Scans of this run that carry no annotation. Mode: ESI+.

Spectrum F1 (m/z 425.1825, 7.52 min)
peak_list <- data.frame(Mz = c(227.1072, 241.1226, 245.1176, 257.1176, 271.1328, 273.1121, 287.1283, 301.1427, 315.1233, 317.1378, 331.1541, 333.1324, 347.1479, 349.1629, 375.1438, 377.1587, 393.1538, 407.1704),
  int = c(71, 73, 68, 69, 91, 81, 88, 71, 100, 70, 77, 71, 84, 70, 95, 89, 76, 77))

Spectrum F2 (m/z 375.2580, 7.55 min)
peak_list <- data.frame(Mz = c(71.0862, 99.0809, 163.1120, 213.0914, 241.1227, 255.1018, 255.1380, 277.2165, 283.0970, 297.1128, 297.1486, 301.1429, 315.1219, 315.1577, 317.1368, 343.1536, 345.1334, 375.2564),
  int = c(15, 20, 7, 7, 8, 8, 7, 7, 7, 7, 7, 7, 12, 9, 7, 7, 7, 100))

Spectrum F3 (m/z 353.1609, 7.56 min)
peak_list <- data.frame(Mz = c(70.0659, 159.0806, 173.0963, 189.0912, 201.0913, 215.1070, 217.0865, 219.1017, 229.1436, 233.1177, 243.1017, 261.1125, 275.1278, 293.1384, 303.1228, 321.1323, 335.1474, 353.1583),
  int = c(69, 52, 61, 51, 62, 64, 55, 57, 59, 85, 52, 73, 76, 85, 52, 100, 52, 75))

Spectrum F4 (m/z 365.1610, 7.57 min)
peak_list <- data.frame(Mz = c(199.1120, 201.0913, 215.1069, 217.1226, 227.1069, 231.1022, 243.1382, 245.1175, 259.1333, 271.1327, 273.1125, 287.1280, 305.1374, 333.1330, 347.1481, 363.1406, 363.1788, 365.1574),
  int = c(34, 30, 31, 32, 38, 35, 33, 44, 34, 31, 41, 40, 39, 46, 30, 33, 39, 100))

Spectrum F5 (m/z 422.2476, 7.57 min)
peak_list <- data.frame(Mz = c(91.0548, 93.0704, 119.0861, 133.1013, 145.1013, 157.1014, 159.1169, 164.1071, 215.1069, 229.1225, 241.1224, 269.1177, 287.1276, 308.1777, 329.1379, 343.1541, 389.1596, 422.2458),
  int = c(2, 2, 3, 2, 2, 2, 2, 3, 2, 2, 2, 3, 2, 2, 2, 2, 2, 100))

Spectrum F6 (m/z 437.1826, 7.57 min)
peak_list <- data.frame(Mz = c(215.1068, 243.1017, 283.1328, 299.1279, 301.1428, 308.2583, 317.1382, 327.1234, 345.1326, 359.1488, 389.1598, 403.1752, 405.1541, 419.1697, 421.1854, 435.1629, 435.1989, 437.1786),
  int = c(16, 16, 16, 22, 16, 22, 20, 19, 17, 21, 16, 20, 23, 17, 17, 22, 20, 100))

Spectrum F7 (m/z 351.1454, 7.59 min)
peak_list <- data.frame(Mz = c(173.0963, 187.1118, 189.0914, 203.1069, 213.0912, 215.1069, 217.0862, 229.1225, 231.1019, 245.1175, 259.0962, 273.1125, 275.1263, 291.1223, 319.1158, 333.1690, 349.1619, 351.1404),
  int = c(40, 42, 33, 37, 35, 41, 33, 33, 49, 42, 42, 39, 36, 52, 37, 36, 47, 100))

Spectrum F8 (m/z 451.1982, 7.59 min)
peak_list <- data.frame(Mz = c(227.1064, 239.1065, 267.1378, 269.1169, 285.1127, 313.1445, 341.1384, 357.1326, 357.1700, 359.1494, 373.1641, 375.1436, 375.1796, 401.1590, 403.1745, 419.1695, 449.1781, 451.1935),
  int = c(25, 28, 24, 26, 27, 27, 37, 29, 26, 25, 36, 25, 23, 34, 27, 32, 59, 100))

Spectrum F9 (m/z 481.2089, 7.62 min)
peak_list <- data.frame(Mz = c(243.1008, 269.1168, 283.1325, 299.1275, 315.1218, 329.1379, 343.1533, 355.1183, 371.1486, 387.1437, 389.1588, 405.1542, 431.1694, 433.1490, 445.1850, 463.1956, 479.1879, 481.2052),
  int = c(43, 42, 50, 45, 46, 41, 51, 42, 46, 46, 41, 52, 66, 49, 49, 47, 44, 100))

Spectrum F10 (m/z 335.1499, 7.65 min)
peak_list <- data.frame(Mz = c(173.0963, 187.1119, 199.1120, 201.0912, 203.1068, 215.1069, 217.0862, 229.0863, 229.1226, 231.1021, 243.1018, 257.1173, 259.1333, 275.0914, 275.1279, 303.1220, 333.1685, 335.1463),
  int = c(31, 31, 28, 36, 29, 41, 29, 29, 37, 30, 33, 37, 28, 28, 56, 39, 40, 100))

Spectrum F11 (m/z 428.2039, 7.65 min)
peak_list <- data.frame(Mz = c(83.0499, 109.0652, 161.0963, 173.0963, 189.0912, 199.1122, 201.0914, 209.9371, 213.0911, 215.1071, 269.1175, 279.1385, 283.1329, 309.1483, 311.1282, 325.1437, 363.1440, 371.1496),
  int = c(76, 81, 91, 86, 78, 73, 91, 72, 83, 87, 77, 85, 98, 90, 92, 74, 100, 99))

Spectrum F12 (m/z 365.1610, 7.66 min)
peak_list <- data.frame(Mz = c(201.0913, 203.1069, 215.1070, 217.1225, 227.1070, 229.1227, 231.1018, 245.1174, 259.1331, 273.1121, 287.1277, 289.1430, 303.1588, 305.1371, 333.1328, 347.1481, 363.1790, 365.1571),
  int = c(35, 31, 31, 29, 33, 33, 31, 41, 34, 38, 39, 29, 29, 51, 43, 34, 34, 100))

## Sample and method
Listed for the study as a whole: Synechococcus, environmental samples
Instrument: Q Exactive HF-X
Preparation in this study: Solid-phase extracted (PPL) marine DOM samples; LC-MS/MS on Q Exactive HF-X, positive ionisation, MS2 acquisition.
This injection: method: positive mode, MS2, Q Exactive HF-X
Title: DOM Interlab-LCMS 2021 - lab 18
